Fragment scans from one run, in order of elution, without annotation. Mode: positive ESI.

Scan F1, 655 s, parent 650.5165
above 50% of base peak: 650.5163 | 15-50%: 394.2670, 586.5172 | below 15%: 113.0295, 137.0545, 283.2272, 330.2661, 331.2680, 332.2804, 333.2852, 348.2799, 395.2705, 396.2672, 422.3000, 581.4545, 587.5210, 588.5240, 635.4980, 647.4471, 647.4868, 647.5288, 648.5426

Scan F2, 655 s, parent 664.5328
above 50% of base peak: 664.5321 | 15-50%: 408.2837, 600.5321 | below 15%: 123.0375, 136.0463, 206.1317, 344.2814, 345.2867, 346.2954, 358.3060, 362.2977, 409.2864, 410.2876, 411.2806, 422.2997, 601.5355, 602.5413, 605.4946, 607.5049, 649.5090, 661.5345, 662.5203

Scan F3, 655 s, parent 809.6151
above 50% of base peak: 809.6141 | below 15%: 184.0509, 185.0587, 279.0676, 307.0669, 369.3611, 527.3539, 553.3334, 554.3385, 583.2517, 635.5189, 753.5817, 805.5972, 806.6049, 806.6594, 807.6158, 807.7412

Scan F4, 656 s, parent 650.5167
above 50% of base peak: 650.5162 | 15-50%: 394.2680, 586.5164, 587.5209 | below 15%: 113.0300, 137.0543, 164.0815, 246.2050, 330.2664, 331.2692, 332.2806, 333.2856, 348.2772, 395.2706, 396.2665, 404.3069, 588.5229, 635.4968

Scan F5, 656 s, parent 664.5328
above 50% of base peak: 664.5316 | 15-50%: 408.2838, 600.5324 | below 15%: 123.0370, 136.0457, 206.1326, 276.2214, 279.1046, 344.2822, 345.2852, 346.2961, 358.3005, 409.2863, 410.2838, 422.3004, 423.3007, 601.5364, 602.5441, 649.5106, 661.4899, 661.5373, 662.5216

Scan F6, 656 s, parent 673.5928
above 50% of base peak: 308.2824, 372.2836 | 15-50%: 309.2862, 416.2251 | below 15%: 97.0690, 108.0175, 257.2334, 290.2695, 352.3131, 354.2751, 356.2830, 373.2871, 374.2877, 417.2283, 418.2245, 420.2819, 564.5344, 565.5394, 612.5352, 628.5362, 670.5439, 671.5359

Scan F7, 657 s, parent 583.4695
above 50% of base peak: 581.4520, 583.4693 | 15-50%: 325.2044, 327.2179, 329.2324 | below 15%: 109.0712, 133.0726, 147.0891, 161.1127, 173.1095, 175.1249, 267.1978, 301.2007, 306.2144, 326.2036, 328.2237, 329.1967, 330.2343, 566.5630, 580.4335, 580.6398, 581.2797

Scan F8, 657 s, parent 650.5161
above 50% of base peak: 650.5159 | 15-50%: 394.2674, 586.5160, 587.5201 | below 15%: 113.0298, 137.0556, 330.2654, 331.2685, 332.2826, 333.2860, 348.2777, 395.2704, 396.2636, 404.3046, 588.5214, 635.4930, 647.5269, 648.5214

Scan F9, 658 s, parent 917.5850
above 50% of base peak: 639.2815, 917.5848 | 15-50%: 579.2581, 580.2652, 607.2539, 640.2849, 885.5585, 886.5616 | below 15%: 503.2423, 521.2519, 552.2711, 553.2736, 565.2418, 566.2474, 581.2661, 606.2458, 608.2585, 638.2751, 641.2858, 799.5535, 800.5575, 887.5651

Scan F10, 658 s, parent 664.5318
above 50% of base peak: 664.5308 | 15-50%: 422.2987, 600.5326 | below 15%: 279.1046, 344.2847, 346.2581, 358.2995, 408.2838, 409.2886, 410.2644, 423.2999, 439.1965, 495.2607, 496.2645, 551.3254, 601.5349, 602.5139, 603.5130, 607.3939, 661.4892, 662.4835, 662.5432

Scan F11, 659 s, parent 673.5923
above 50% of base peak: 308.2822, 372.2848 | 15-50%: 309.2864, 671.5276 | below 15%: 108.0160, 111.0857, 310.2884, 352.3102, 354.2706, 356.2836, 373.2859, 416.2235, 418.2233, 420.2882, 564.5349, 565.5408, 610.5233, 611.5027, 612.5291, 613.5226, 628.5386, 670.5421

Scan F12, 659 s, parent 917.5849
above 50% of base peak: 579.2595, 639.2813, 917.5848 | 15-50%: 552.2714, 565.2444, 580.2642, 607.2537, 640.2852, 885.5576, 886.5616 | below 15%: 503.2412, 521.2514, 553.2728, 566.2479, 581.2640, 606.2485, 608.2582, 641.2839, 799.5568, 800.5630, 858.5687, 887.5645

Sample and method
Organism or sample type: Sarcophyton glaucum
Mass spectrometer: maXis
Sample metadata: genotype: clade F; material: soft coral tissue, dried; latitude and longitude as deposited: 7.27 N, 134.53 E; method: C18 reverse phase, ESI positive, maXis; extract: dichloromethane-methanol (1:1)
Data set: Sarcophyton coral samples from Palau
